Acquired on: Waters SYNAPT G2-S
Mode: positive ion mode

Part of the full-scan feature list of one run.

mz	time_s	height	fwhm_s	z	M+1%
131.943	324	7.9e1	9	-	-
239.147	325	4.7e2	9	-	-
277.103	325	3.0e2	3	-	-
241.034	325	1.4e2	4	-	-
199.146	325	1.3e2	8	-	-
126.963	325	2.4e2	5	-	-
144.075	325	2.4e2	6	-	-
138.965	325	1.5e2	8	-	-
199.178	325	1.5e2	7	-	-
186.997	325	1.2e2	6	-	-
181.104	326	2.7e2	12	-	-
98.966	326	1.7e2	3	-	-
112.965	326	1.3e2	6	-	-
127.973	326	2.4e2	13	-	-
109.962	326	1.4e2	5	-	-
284.234	326	8.9e1	8	-	-
182.957	328	3.8e2	4	-	-
135.076	328	2.2e2	4	-	-
157.997	328	1.5e2	12	-	-
240.150	328	1.5e2	7	-	-
158.955	328	1.4e2	8	-	-
56.958	328	5.4e1	7	-	-
116.969	329	2.3e2	9	-	-
262.132	329	2.0e2	12	-	-
284.208	329	1.6e2	8	-	-
97.954	329	1.4e2	8	-	-
219.896	329	1.2e2	5	-	-
115.956	329	7.4e1	5	-	-
98.955	329	4.5e2	6	-	-
317.049	329	2.7e2	7	-	-
413.272	329	2.2e2	11	-	-
95.967	329	2.0e2	8	-	-
164.123	329	6.8e1	9	-	-
100.950	330	4.0e2	6	-	-
191.935	330	2.8e2	7	-	-
236.937	330	2.3e2	6	-	-
163.034	330	2.0e2	5	-	-
177.122	330	1.9e2	6	-	-
192.143	330	1.7e2	6	-	-
258.886	330	1.0e2	2	-	-
